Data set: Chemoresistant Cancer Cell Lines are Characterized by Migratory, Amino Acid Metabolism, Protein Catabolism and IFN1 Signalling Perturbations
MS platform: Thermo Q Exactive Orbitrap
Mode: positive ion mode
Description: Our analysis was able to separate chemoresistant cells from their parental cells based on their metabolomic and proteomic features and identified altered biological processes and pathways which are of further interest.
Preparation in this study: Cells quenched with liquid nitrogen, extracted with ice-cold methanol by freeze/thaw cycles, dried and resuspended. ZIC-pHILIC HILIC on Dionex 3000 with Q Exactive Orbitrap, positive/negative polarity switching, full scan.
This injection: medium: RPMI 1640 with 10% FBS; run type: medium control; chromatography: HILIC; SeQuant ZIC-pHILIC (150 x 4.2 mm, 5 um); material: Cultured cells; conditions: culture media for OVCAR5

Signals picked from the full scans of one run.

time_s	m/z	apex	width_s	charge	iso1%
323	144.9585	2.9e6	8	-	-
323	146.9681	1.9e6	10	-	-
323	146.9706	1.5e6	7	-	-
323	168.1229	1.4e6	30	-	-
323	90.0914	5.8e5	45	-	-
324	147.0267	8.6e5	84	-	-
324	144.1029	8.2e5	17	-	-
324	190.0499	6.8e5	35	-	-
324	714.6034	6.3e5	14	-	-
324	419.7728	6.1e5	8	-	-
324	235.8660	5.3e5	6	-	-
325	144.9666	3.4e6	4	-	-
325	380.1635	2.1e6	46	-	-
325	147.0010	1.9e6	21	-	-
325	109.1013	5.0e5	6	-	-
326	221.0347	5.1e5	4	-	-
327	619.5264	8.9e5	43	-	-
327	307.1113	4.8e5	9	-	-
328	133.9597	5.4e5	19	-	-
329	211.1077	2.5e6	33	-	-
329	151.0967	2.3e6	36	-	-
329	144.9352	1.9e6	36	-	-
329	146.9343	9.5e5	56	-	-
329	130.0862	5.5e5	17	-	-
329	114.0958	5.4e5	5	-	-
329	185.1538	5.0e5	8	-	-
330	123.9644	2.8e6	95	-	-
330	196.0639	1.4e6	46	-	-
330	146.9640	1.4e6	7	-	-
330	146.9320	8.0e5	57	-	-
330	233.9538	7.2e5	13	-	-
330	255.0973	6.6e5	18	-	-
330	90.0914	5.8e5	13	-	-
330	233.8694	5.4e5	8	-	-
331	212.8971	1.2e6	43	-	-
331	190.0862	5.8e5	18	-	-
332	147.9774	2.5e6	101	-	-
332	814.6871	7.2e5	9	-	-
332	119.0896	7.0e5	17	-	-
332	418.7769	6.6e5	10	-	-
332	160.0966	6.5e5	41	-	-
332	422.7442	5.7e5	24	-	-
332	331.8128	5.4e5	12	-	-
332	178.0943	5.2e5	6	-	-
333	146.9681	2.2e6	9	-	-
333	146.9595	1.6e6	14	-	-
333	313.2737	6.5e5	15	-	-
334	233.8904	9.8e5	5	-	-
335	642.6028	2.1e6	85	-	-
335	131.9616	1.2e6	68	-	-
335	348.7723	7.4e5	5	-	-
335	325.1214	7.3e5	10	-	-
335	138.0662	1.1e6	32	-	-
335	358.0910	7.9e5	35	-	-
336	145.0297	1.8e6	35	-	-
336	181.1083	8.3e5	38	-	-
337	144.9387	1.7e6	8	-	-
337	240.7934	6.3e5	15	-	-
338	147.0032	1.5e6	7	-	-
338	146.9644	8.4e5	10	-	-
338	106.9570	7.7e5	13	-	-
338	279.0908	7.1e5	32	-	-
338	233.9603	5.6e5	6	-	-
339	146.9896	3.1e6	62	-	-
339	151.8615	9.5e5	35	-	-
339	235.9448	5.3e5	5	-	-
340	220.1070	7.0e5	25	-	-
342	300.2893	4.8e5	10	-	-
345	224.9142	9.3e5	23	-	-
345	579.5337	5.5e5	5	-	-
345	762.5932	5.3e5	11	-	-
345	192.1384	1.1e6	135	-	-
346	238.9149	2.2e6	64	-	-
346	210.8988	1.4e6	67	-	-
346	353.0930	6.9e5	6	-	-
346	728.2100	6.6e5	12	-	-
346	114.0873	6.5e5	11	-	-
346	116.0707	5.4e5	12	-	-
347	235.9376	1.1e6	17	-	-
347	382.3005	8.6e5	18	-	-
347	153.8594	8.3e5	86	-	-
348	226.9126	8.3e5	41	-	-
349	147.0003	1.8e6	15	-	-
349	397.0802	9.7e5	20	-	-
349	130.0861	5.1e5	8	-	-
349	233.8833	5.1e5	9	-	-
350	196.8840	2.2e6	100	-	-
350	810.5955	6.5e5	6	-	-
351	144.9389	1.5e6	13	-	-
351	202.1073	6.7e5	40	-	-
351	263.0959	6.7e5	49	-	-
351	194.8939	5.0e5	11	-	-
352	327.8468	3.0e6	117	-	-
352	242.8804	2.5e6	45	-	-
352	244.8784	2.5e6	46	-	-
352	145.0269	1.8e6	58	-	-
352	146.0813	8.2e5	22	-	-
352	235.8672	7.2e5	13	-	-
352	315.8450	6.1e5	7	-	-
353	232.1543	2.2e6	39	-	-
